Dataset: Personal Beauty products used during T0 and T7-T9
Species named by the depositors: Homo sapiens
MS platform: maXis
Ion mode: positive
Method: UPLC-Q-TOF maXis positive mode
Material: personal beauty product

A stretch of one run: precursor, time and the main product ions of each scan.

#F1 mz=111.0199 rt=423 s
100.0136 66
99.0123 82
98.0038 57
97.0262 64
87.0042 100
77.9992 57
74.9344 22

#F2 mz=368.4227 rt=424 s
368.4283 100
365.9092 13
335.1648 10
331.1407 12
331.0901 16
327.2344 11
324.9225 11
320.9962 15
314.8780 15
298.9456 9
285.1733 10
275.1577 11
247.1344 12
223.1417 12
201.0019 15
193.0439 13
136.0759 16
106.1285 11

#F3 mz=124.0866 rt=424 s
124.0899 93
113.9900 78
105.9360 65
94.1322 100

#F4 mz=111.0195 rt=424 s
109.0214 41
99.0141 100
98.9865 19
97.0282 57
87.0055 66

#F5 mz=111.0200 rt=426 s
99.0141 69
98.8519 21
88.0210 100

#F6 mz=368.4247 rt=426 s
368.4251 100
366.8491 15
366.1564 15
353.1723 13
352.1606 12
329.2910 16
327.1912 19
321.9550 15
319.0331 10
311.0165 19
302.1032 18
301.6914 12
270.9398 12
245.7301 14
226.1033 12
205.0070 10
157.0867 19
111.0546 18

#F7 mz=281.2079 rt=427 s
281.2097 100
265.2545 25
264.2406 27
263.2329 32
263.1559 26
247.2562 47
245.2253 36
225.0701 26
197.1729 26
183.1393 42
175.1492 30
171.8185 53
149.1246 26
133.0961 42
107.0870 32
99.1130 59
95.0913 36
83.0870 39

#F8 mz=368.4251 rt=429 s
368.4227 100
366.1375 7
337.0856 14
309.1961 8
303.0673 11
284.2073 1
281.7793 8
267.1897 10
265.1075 15
257.1376 9
197.0223 14
195.9077 9
140.0657 13

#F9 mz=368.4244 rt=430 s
368.4242 100
365.1834 15
351.2920 19
344.1633 13
331.3036 15
325.9986 13
325.2202 14
323.8843 5
307.8518 12
305.1336 14
301.2187 13
223.2250 9
168.1125 10
166.1234 10
156.9722 12
152.1479 9
124.9831 2

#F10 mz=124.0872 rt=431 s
124.0859 100
113.0454 36
103.1413 19
95.0798 31
91.0866 27
91.0259 36
90.0216 29
83.0871 7
81.0430 3

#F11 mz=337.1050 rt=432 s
337.1008 100
335.2815 53
335.1918 62
319.2799 42
313.1836 26
298.2107 31
297.1302 29
295.2263 37
295.1597 46
289.0912 30
251.1385 27
236.9258 19
233.0585 31
195.0684 42
187.0667 35
172.9568 46
168.1435 35
99.1131 33

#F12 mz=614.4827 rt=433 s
614.4879 100
597.4489 29
527.4837 18
458.2478 17
359.1681 22
355.2080 25
337.2010 19
335.1887 21
333.1525 34
317.2498 21
315.3018 19
277.2196 18
221.1360 30
208.0413 16
198.0116 26
177.1627 19
133.0831 35
117.0886 20

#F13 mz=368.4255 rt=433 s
368.4241 100
348.9599 17
348.6777 14
346.2393 15
334.2813 24
291.2686 13
273.2585 15
265.2211 15
237.1524 15
227.8017 14
225.1928 14
219.1038 19
185.9618 14
180.0374 13
137.1635 17
121.1065 14
115.0752 18
98.9628 17

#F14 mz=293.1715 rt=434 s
277.1270 66
270.8517 29
239.0994 100
226.9661 40
221.0858 45
205.0870 47
192.9888 44
179.0624 50
177.1363 40
157.0474 82

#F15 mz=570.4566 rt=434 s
570.4562 100
554.4265 27
553.4792 23
553.4335 27
537.1892 27
514.1679 26
451.0965 23
445.2843 23
373.2205 22
367.2503 27
349.1641 22
276.1184 22
227.2379 20
217.0341 23
177.1098 21
168.0404 21
133.0834 86
78.8814 25

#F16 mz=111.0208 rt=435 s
109.0401 83
106.0119 91
100.0316 54
99.0131 63
97.0458 33
97.0243 84
96.0087 83
91.9349 57
88.0221 100
79.0209 95

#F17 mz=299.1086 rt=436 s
299.1091 100
297.2471 25
263.2302 37
258.1459 23
239.2385 25
221.0973 25
215.1956 28
208.1443 27
192.1968 32
185.1465 29
181.1566 35
149.1077 21
127.1078 31
125.0564 24
123.1451 30
109.1002 34
97.1006 31
97.0634 29

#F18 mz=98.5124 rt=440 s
98.5112 100
97.0223 49

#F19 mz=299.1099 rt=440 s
299.1090 100
297.2376 21
293.1650 23
287.2115 22
281.2424 21
275.9565 17
259.9636 19
257.2430 22
256.2650 23
253.0134 18
245.2350 23
223.1686 24
211.2103 23
189.1253 18
170.0617 28
137.0657 20
135.1129 23
89.0640 25

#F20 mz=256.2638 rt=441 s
256.2633 100
238.2250 17
234.0216 15
220.8463 13
219.2097 12
201.1909 18
198.0451 15
172.1734 16
141.0934 12
136.0737 16
125.1276 22
113.0433 6
93.0706 11

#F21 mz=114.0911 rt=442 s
114.0911 100
100.4815 12
91.2727 8
91.2575 7

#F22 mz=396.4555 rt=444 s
396.4553 100
378.3222 12
370.8965 10
370.2039 7
355.1779 4
354.1183 8
353.1949 12
343.8352 5
336.1229 11
303.1851 10
277.0308 11
209.2329 4
200.0477 8
161.0054 4
125.0276 9
115.9555 11
89.0603 10

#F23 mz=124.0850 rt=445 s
124.0848 100
109.0359 19
82.0214 23

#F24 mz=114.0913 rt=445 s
114.0920 100
96.9733 34

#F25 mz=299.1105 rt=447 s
299.1105 100
297.2299 39
281.9500 21
279.2293 39
263.2307 42
260.9103 36
257.1603 37
241.0967 44
234.9473 31
219.9700 28
197.1315 40
189.1309 32

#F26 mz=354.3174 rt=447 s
354.3152 100
350.3206 37
332.3099 31
315.2914 34
313.2910 32
295.2795 31
294.9585 30
267.3266 27
261.0741 33
254.2864 42
212.1708 30
201.1686 29
147.0830 30
145.1078 35
131.0948 28
115.0540 39
111.0799 38
90.9805 27

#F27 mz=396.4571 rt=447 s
396.4543 100
365.4346 21
357.0916 18
354.2909 27
354.1898 21
344.8833 16
341.1755 11
339.2468 29
337.8969 15
330.1580 26
281.2161 19
273.1141 17
266.1740 25
265.2763 10
185.0602 27
184.0583 26
140.0659 11
82.9477 36

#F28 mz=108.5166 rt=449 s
108.5156 41
100.5114 46
98.5106 100
98.0119 36
97.5165 39
77.0017 41

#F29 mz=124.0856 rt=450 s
124.0871 100
100.0336 4
80.8874 18

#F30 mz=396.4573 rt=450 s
396.4566 100
394.2598 13
379.3133 10
372.2034 7
338.8292 13
338.7889 11
331.2025 16
308.1834 13
281.2100 19
279.1161 8
265.1078 10
218.0662 9
181.9523 11
174.9575 10
168.0842 16
158.0901 15
133.0894 9
81.0681 12

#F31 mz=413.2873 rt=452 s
413.2844 100
411.3036 16
395.4214 10
375.0357 22
374.0700 16
371.1803 6
352.2133 12
342.9219 17
313.1417 29
287.1208 21
282.2371 21
271.1464 12
271.0449 12
267.2129 21
233.0709 17
232.0643 8
225.1093 24
216.9259 21

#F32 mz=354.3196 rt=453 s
343.8870 52
337.1736 54
331.3042 100
313.2936 50
311.2132 52
295.0369 71
288.9224 47
235.9996 54
216.9609 73
149.0982 46
147.0926 42
131.0970 46
123.1144 54
113.0772 70
111.0589 63
95.0101 53
87.0456 53
81.0681 52

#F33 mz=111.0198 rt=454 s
109.0131 28
108.5175 100
99.5144 49
90.5297 26

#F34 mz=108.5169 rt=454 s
99.9143 50
98.1082 38
96.0087 85
87.0548 100

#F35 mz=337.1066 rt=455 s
337.1031 100
335.1678 23
320.1990 21
319.3493 23
319.1976 26
295.1972 24
262.2121 22
261.2183 20
225.0345 27
223.1032 20
200.9513 28
189.0077 27
187.0123 17
181.0630 20
177.0568 22
163.1491 26
162.9942 20
158.9636 18

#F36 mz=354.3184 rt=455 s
354.3153 90
338.3389 45
337.1974 39
331.2992 100
271.1003 65
251.2676 36
213.1417 33
207.1704 54
206.0017 45
182.9727 55
181.2075 39
164.1537 41
129.0766 45
114.0771 54
113.0729 50
111.0630 54
103.0565 45
95.0135 51

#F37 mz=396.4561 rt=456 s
396.4554 100
394.8558 19
393.1747 23
379.3131 20
373.1895 17
361.2657 19
361.1448 26
359.1667 40
355.1740 15
354.2941 19
353.8190 18
335.1758 16
321.3169 21
319.1894 23
231.0596 18
191.0685 19
175.9686 19
168.0403 20

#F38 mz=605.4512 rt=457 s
603.9023 23
603.4171 25
603.3380 16
586.4188 16
558.0021 25
466.2365 19
437.2624 28
342.2007 16
326.2181 23
325.2095 100
319.1650 19
307.9044 23
261.1190 22
218.0400 18
175.0417 22
169.9245 26
159.1192 23
133.0849 24

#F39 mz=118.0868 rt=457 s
118.0860 100
99.9482 16

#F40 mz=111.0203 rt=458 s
111.0234 51
100.0119 100
99.0163 57
96.0069 30
87.0033 59
77.9976 71
75.9067 31

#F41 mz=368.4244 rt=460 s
368.4260 100
357.3659 6
351.1992 8
325.2133 11
321.8735 11
302.6941 6
298.2590 14
297.2368 10
248.9320 7
188.8412 8
164.1462 9
117.0887 8

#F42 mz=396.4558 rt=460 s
396.4525 100
355.2157 11
348.8746 13
339.2064 15
337.1810 9
337.1044 12
336.9438 12
331.0725 15
317.0730 14
315.0302 16
279.0765 11
219.0921 13
203.0565 12
189.0024 15
142.9962 15
142.9439 14
134.9999 11
97.0988 15

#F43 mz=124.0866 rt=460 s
124.0872 100
111.0380 26
98.5124 28
75.7733 23

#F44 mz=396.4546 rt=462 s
396.4553 100
394.8129 6
353.8644 11
353.2887 6
352.9114 6
332.8038 6
327.2817 7
292.1179 6
278.9204 6
275.1318 6
240.1068 7
219.0657 6
217.0430 7
171.0640 7
152.0475 6
151.0148 12
135.1131 7
80.9483 9

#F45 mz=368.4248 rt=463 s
368.4243 100
366.2787 2
320.0037 10
309.6931 5
309.1790 5
304.2075 4
281.1960 2
231.0962 8
193.1989 6
184.8872 8

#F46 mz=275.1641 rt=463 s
256.9085 18
256.1857 20
230.0698 16
221.0829 39
219.1015 100
217.0518 10
203.0708 26
190.2261 3
175.0718 27
163.9476 7
163.0364 49
157.0502 24
135.0368 19
107.9758 38
99.0063 22
80.9465 24
79.0033 23

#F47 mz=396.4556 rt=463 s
396.4553 100
394.2640 10
391.1792 9
380.3132 13
356.8700 14
356.1981 17
349.8333 11
337.1884 9
333.1884 12
279.1628 12
211.0429 8
195.1214 10
190.9067 8
170.9964 10
168.0148 12
132.9932 14
118.0889 10
109.0942 10

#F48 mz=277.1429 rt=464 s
277.1437 58
260.2491 16
259.1150 37
254.1564 48
238.9345 39
233.1467 46
221.0806 65
219.0980 100
215.0006 37
203.2520 34
203.0720 44
165.0925 36
163.0401 40
138.9036 32

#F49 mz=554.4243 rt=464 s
554.4266 100
537.4521 22
515.0882 20
509.3964 20
456.8362 19
453.0835 24
426.2867 22
363.1617 21
335.2635 22
329.1797 23
295.1667 24
287.8253 22
271.2806 22
220.0731 18
185.9564 18
157.0818 25
99.1151 19
81.9836 30

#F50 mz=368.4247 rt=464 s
368.4279 100
359.6846 7
326.2036 12
325.2025 12
323.1658 1
306.8414 7
299.1111 5
269.0618 8
252.8713 13
208.1217 14
188.9450 9
185.8995 6
147.8797 10

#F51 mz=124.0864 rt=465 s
124.0878 100
79.0174 21

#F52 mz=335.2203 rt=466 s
335.2193 100
310.9680 26
308.8925 20
297.1751 16
295.1805 41
289.8458 33
278.1474 19
275.1450 31
265.1469 27
220.0614 25
202.0465 22
175.0760 25
151.0148 25
149.0230 33
140.0471 51
132.9863 35
131.0835 25
129.0023 26

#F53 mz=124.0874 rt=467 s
124.0876 100
106.9392 22
105.9587 32

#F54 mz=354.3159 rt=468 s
354.3190 100
352.3919 31
332.3181 57
331.8900 26
331.4084 27
331.3013 83
313.2938 30
304.0891 30
303.2923 31
279.2321 27
273.2451 37
268.7778 29
173.1319 31
135.0874 31
125.0386 35
111.0609 35
105.0336 31
97.1026 26

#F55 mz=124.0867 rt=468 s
124.0866 100
104.1978 28
101.5223 32
90.5277 24
80.5105 3
80.4713 3

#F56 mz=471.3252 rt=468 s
471.3294 100
469.4047 8
469.3761 10
441.7002 7
441.4997 8
363.0740 8
348.9929 8
340.2099 10
338.1193 7
318.0680 9
302.0471 9
273.1104 8
257.1886 9
251.9550 8
202.8891 8
173.1554 9
137.1331 8
99.0774 8

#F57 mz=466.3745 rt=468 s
422.3589 37
421.3508 100
415.3608 36
413.2243 49
397.9588 36
379.0226 68
346.1798 44
341.1823 27
325.2093 27
293.1716 39
291.1566 46
287.1709 41
283.9191 57
177.1149 36
173.1110 45
168.0660 60
133.0824 39
80.9464 54

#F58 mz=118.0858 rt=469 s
118.0876 100
112.4458 33
84.8340 5

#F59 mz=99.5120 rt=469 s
99.5104 85
97.0099 100

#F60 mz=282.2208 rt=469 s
282.2216 100
265.2566 7
263.2304 6
242.9800 6
236.1553 9
225.2553 6
224.2003 7
216.9432 5
216.9198 7
211.1342 12
210.1224 5
196.1082 6
183.1772 9
170.0902 8
134.0958 7
109.0982 8
81.0699 6
80.9428 4

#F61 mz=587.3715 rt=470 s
584.4383 84
567.4474 76
552.1609 66
530.3409 74
519.3105 63
514.0596 85
491.2804 72
471.3539 72
434.2077 79
425.1911 65
423.2748 69
393.2064 72
355.2828 65
322.1229 74
299.1349 65
177.1097 85
137.1029 100
125.0320 97

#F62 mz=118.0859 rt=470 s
118.0844 100
107.0192 29
92.8406 14
85.6030 17

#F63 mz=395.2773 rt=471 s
395.2783 100
393.2726 3
392.7659 2
390.6805 2
383.6824 2
379.3062 3
370.1359 2
355.1875 2
307.2110 2
297.2817 4
260.9073 3
245.1234 3
201.1547 4
191.0415 2
186.2170 2
184.9820 2
184.0719 3
173.1507 2

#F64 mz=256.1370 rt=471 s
245.0301 54
234.1438 77
227.0735 55
220.9177 56
210.0134 55
204.9962 55
203.0992 64
177.0149 100
164.9855 73
159.0009 63
147.0181 75
145.1224 60
142.9964 56
137.1358 63
131.0003 58
127.1082 69
97.0989 60
92.9500 64

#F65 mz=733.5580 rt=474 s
733.5493 27
726.5269 26
624.2075 23
502.3761 35
454.2095 26
448.4741 24
407.2934 27
401.1399 23
397.2892 23
396.2870 29
395.2806 100
361.3242 28
361.2626 43
279.0597 27
275.9301 30
249.1420 26
213.0402 37
125.0943 25

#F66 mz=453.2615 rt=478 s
453.2643 100
436.2445 22
435.2465 17
417.2368 14
391.7574 14
330.1436 14
316.1266 22
311.1537 15
299.1283 20
289.1320 14
268.1105 14
260.0920 14
259.0543 14
253.1243 14
245.0702 15
232.0643 17
217.1543 15
157.1268 14

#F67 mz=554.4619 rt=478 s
554.4607 100
537.4357 68
467.2028 36
463.3434 36
435.1324 40
377.1794 32
350.2350 32
349.2981 37
349.2572 32
343.3149 40
339.2431 41
314.2050 39
313.2033 37
301.2107 52
272.3426 37
223.1154 33
221.1450 42
133.0872 41

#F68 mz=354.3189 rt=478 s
354.3151 59
349.3241 37
333.2138 50
332.2998 49
331.3043 100
331.2245 54
313.2825 68
242.8408 40
237.1005 58
218.9156 32
189.1336 41
153.0985 40
113.0793 37
111.1197 45
107.9634 33
99.0677 61
97.0498 50
95.0159 61

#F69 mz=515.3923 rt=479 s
515.3903 100
494.7148 17
478.1374 14
472.4078 13
459.1207 14
456.3178 17
411.4365 18
331.1483 15
317.1755 16
313.0993 14
307.2663 16
291.0823 20
257.1155 12
256.1092 12
249.1326 28
226.9534 16
219.8873 15
215.1492 18

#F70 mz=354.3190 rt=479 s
333.2934 24
332.3049 53
331.2986 100
313.3105 23
307.8485 31
299.1281 30
271.2478 27
231.0659 32
211.1121 32
148.0876 33
131.0883 29
129.9704 25
126.9131 24
117.0735 27
116.9682 31
113.0793 31
101.0462 37
99.0617 22

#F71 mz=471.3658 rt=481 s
471.3640 100
469.3192 18
469.2966 19
455.3964 24
395.3774 29
339.2170 22
306.2493 18
297.1816 20
285.2943 22
266.8487 18
254.7904 20
253.1461 19
246.0918 18
213.1359 27
211.1322 18
167.0342 20
137.0214 21
132.9884 24

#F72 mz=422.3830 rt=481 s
420.2331 19
407.3574 24
406.3583 35
405.3566 100
377.3310 31
352.1831 20
296.1030 28
266.0666 20
250.8864 26
205.1352 20
195.1239 20
182.8893 25
172.1524 25
169.2020 27
140.0680 30
133.0823 32
113.1299 19
89.0640 27

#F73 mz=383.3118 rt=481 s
383.3100 100
381.3001 42
373.6621 17
359.1815 41
358.1942 19
341.1711 31
239.1125 17
217.0281 18
205.0325 20
204.0234 29
196.9945 19
190.0093 16
187.0032 16
186.9797 19
169.0081 18
135.1175 17
125.0320 15
80.9446 14

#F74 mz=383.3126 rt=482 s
383.3141 100
381.3041 27
368.2785 20
359.1827 40
358.2108 34
343.1609 23
341.1787 47
327.2215 20
300.1358 26
205.0156 21
193.0053 24
191.0328 22
184.9816 22
179.0410 27
176.9933 26
172.9829 24
128.1208 21
99.0616 20
